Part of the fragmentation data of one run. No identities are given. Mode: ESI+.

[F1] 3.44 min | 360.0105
<pre>
207.0564 100%
305.1497 94%
</pre>

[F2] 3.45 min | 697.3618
<pre>
697.3618 100%
622.0379 1%
</pre>

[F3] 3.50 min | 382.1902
<pre>
382.1904 100%
331.2163 34%
379.6805 24%
375.1980 19%
</pre>

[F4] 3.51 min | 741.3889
<pre>
741.3896 100%
</pre>

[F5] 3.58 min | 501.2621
<pre>
501.2588 100%
498.2528 55%
498.7556 41%
499.2500 10%
349.1827 9%
393.2051 8%
476.2395 8%
476.7410 8%
89.0595 7%
133.0838 6%
261.1277 5%
217.1066 5%
454.2252 4%
277.0917 4%
</pre>

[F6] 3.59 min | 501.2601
<pre>
501.2604 100%
498.2492 28%
498.7483 25%
499.2563 15%
261.1339 9%
305.1566 7%
349.1869 5%
155.0726 5%
111.0447 5%
477.2386 4%
233.0714 4%
393.2058 4%
499.7525 4%
277.0925 4%
</pre>

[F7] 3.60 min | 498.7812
<pre>
476.2398 100%
133.0863 87%
393.2130 78%
217.1050 68%
349.1894 65%
437.2368 45%
476.7422 41%
199.0985 36%
394.2159 36%
287.1532 35%
111.0424 29%
</pre>

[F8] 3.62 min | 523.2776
<pre>
523.2717 100%
520.2637 47%
520.7655 40%
521.2653 18%
498.2541 9%
133.0860 8%
521.7672 7%
393.2177 5%
89.0608 5%
305.1596 4%
217.1070 3%
498.7461 3%
520.2134 3%
476.2330 3%
</pre>

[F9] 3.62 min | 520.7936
<pre>
498.2485 100%
133.0874 93%
393.2097 74%
89.0596 73%
349.1861 44%
261.1317 38%
217.1039 37%
173.0781 36%
437.2358 32%
459.2277 31%
177.1127 29%
287.1488 26%
95.0487 26%
498.7549 26%
</pre>

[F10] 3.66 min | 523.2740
<pre>
523.2728 100%
520.2662 55%
520.7633 36%
133.0855 23%
521.2621 18%
89.0583 16%
349.1831 12%
87.0460 8%
155.0714 7%
481.2626 7%
99.0429 7%
437.2433 6%
498.2489 6%
199.0963 5%
</pre>

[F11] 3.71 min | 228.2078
<pre>
105.0340 100%
149.0605 84%
215.0239 37%
197.0123 29%
179.0020 18%
160.9914 8%
95.0491 7%
150.0652 6%
77.0387 6%
106.0371 6%
163.0271 3%
117.0006 2%
181.0403 2%
198.0189 2%
</pre>

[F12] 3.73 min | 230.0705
<pre>
105.0340 100%
149.0600 73%
215.0233 44%
197.0119 34%
179.0009 17%
106.0372 10%
160.9915 8%
150.0625 7%
95.0506 6%
216.0254 4%
77.0389 3%
198.0165 3%
117.0034 3%
163.0253 2%
</pre>

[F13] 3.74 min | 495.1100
<pre>
285.0645 100%
267.0542 56%
303.0315 47%
215.0240 45%
197.0127 23%
179.0006 15%
286.0703 13%
305.0296 12%
285.0268 10%
249.0437 9%
160.9895 6%
268.0556 6%
304.0364 4%
286.0262 3%
</pre>

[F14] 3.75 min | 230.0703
<pre>
105.0341 100%
149.0593 55%
215.0223 22%
197.0120 19%
106.0357 10%
179.0055 10%
150.0630 6%
95.0489 5%
216.0283 4%
160.9919 3%
163.0274 3%
</pre>

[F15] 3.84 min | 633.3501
<pre>
630.3282 100%
630.8329 61%
631.3329 33%
133.0860 20%
89.0597 15%
349.1815 13%
437.2418 12%
305.1606 12%
261.1305 9%
393.2135 9%
631.8318 8%
177.1113 8%
481.2602 8%
243.1239 5%
</pre>

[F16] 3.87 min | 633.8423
<pre>
633.8399 100%
133.0856 43%
630.3300 28%
630.8304 25%
89.0595 22%
631.3322 17%
177.1129 14%
437.2368 11%
481.2601 8%
155.0687 7%
287.1514 6%
393.2102 6%
217.1105 5%
525.2787 5%
</pre>

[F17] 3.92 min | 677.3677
<pre>
677.3645 100%
674.3563 32%
674.8579 21%
675.3583 11%
133.0858 9%
481.2630 6%
89.0589 5%
393.2093 5%
177.1119 4%
437.2374 4%
525.2864 4%
349.1825 4%
305.1585 3%
261.1284 3%
</pre>

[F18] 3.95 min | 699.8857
<pre>
699.8778 100%
696.3680 29%
696.8705 28%
697.3710 23%
133.0863 20%
393.2083 11%
437.2359 10%
697.8704 10%
305.1565 8%
481.2617 8%
525.2898 7%
177.1133 6%
89.0609 5%
349.1812 5%
</pre>

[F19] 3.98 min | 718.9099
<pre>
133.0859 100%
481.2631 59%
89.0608 57%
177.1136 50%
305.1595 36%
437.2376 33%
393.2081 29%
525.2780 29%
349.1841 27%
111.0445 20%
131.0737 20%
569.3118 19%
419.2293 15%
350.1807 15%
</pre>

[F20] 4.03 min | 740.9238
<pre>
133.0869 100%
89.0606 66%
177.1131 54%
393.2150 35%
305.1563 34%
481.2602 29%
569.3102 28%
349.1881 28%
113.0574 21%
331.1776 20%
375.2053 18%
437.2361 17%
155.0732 17%
371.2229 16%
</pre>

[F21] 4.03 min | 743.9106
<pre>
743.9061 100%
133.0847 82%
740.9030 37%
740.3904 32%
89.0605 30%
177.1113 28%
741.4013 22%
481.2572 18%
437.2379 14%
569.3127 11%
393.2099 11%
349.1785 11%
155.0686 10%
525.2919 10%
</pre>

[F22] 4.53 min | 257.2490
<pre>
105.0338 100%
163.0741 42%
106.0366 11%
197.0133 9%
215.0213 7%
179.0017 5%
</pre>

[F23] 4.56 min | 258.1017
<pre>
105.0338 100%
163.0765 46%
215.0229 13%
197.0116 11%
164.0775 5%
145.0678 5%
106.0365 4%
179.0009 3%
95.0500 3%
</pre>

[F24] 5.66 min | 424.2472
<pre>
376.2594 100%
377.2642 43%
283.2285 22%
302.1915 12%
394.2687 8%
293.1928 7%
284.2232 6%
191.1779 6%
292.2065 6%
378.2673 6%
252.2336 5%
209.1268 4%
107.0874 3%
395.2793 3%
</pre>

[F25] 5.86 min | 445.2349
<pre>
405.2018 100%
285.2441 67%
421.1670 32%
439.1771 31%
308.9456 25%
228.9776 15%
364.9692 12%
387.1911 10%
440.1834 10%
195.0023 9%
406.2072 9%
325.2364 8%
286.2430 8%
136.9297 8%
</pre>

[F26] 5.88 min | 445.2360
<pre>
405.2015 100%
285.2425 73%
421.1662 54%
439.1775 42%
308.9447 38%
228.9769 16%
364.9709 15%
195.0017 13%
440.1840 13%
210.9687 12%
326.9573 11%
406.2044 10%
190.9638 10%
286.2455 10%
</pre>

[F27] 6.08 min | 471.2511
<pre>
431.2177 100%
447.1844 85%
311.2597 54%
448.1871 19%
413.2089 18%
432.2231 16%
465.1926 12%
195.0046 11%
308.9466 10%
312.2619 9%
228.9803 9%
120.9681 8%
351.2510 8%
429.1717 7%
</pre>

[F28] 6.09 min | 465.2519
<pre>
419.2170 100%
299.2598 55%
447.1800 39%
420.2206 34%
300.2622 15%
228.9773 14%
210.9687 12%
195.0016 12%
401.2087 11%
308.9451 11%
435.1804 11%
311.2557 8%
421.2253 8%
462.2544 8%
</pre>

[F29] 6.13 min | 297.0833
<pre>
283.0313 100%
225.0435 49%
266.9990 49%
284.0299 26%
281.0506 22%
285.0273 19%
265.0207 17%
267.9998 14%
226.0458 8%
73.0472 7%
282.0534 6%
229.0033 5%
268.9941 5%
248.9903 5%
</pre>

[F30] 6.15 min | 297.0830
<pre>
283.0320 100%
266.9999 78%
225.0443 41%
284.0315 23%
281.0539 18%
265.0215 16%
267.9986 15%
285.0278 13%
91.0583 11%
227.0275 11%
226.0434 9%
268.9986 9%
286.0365 8%
73.0463 6%
</pre>

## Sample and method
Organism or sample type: Leptospira
Acquired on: maXis
Run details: method: C18 LC-MS/MS positive mode, maXis; strain: Paris; medium: minimal medium
Title: Leptospira-media-test
Keywords: Leptospira media
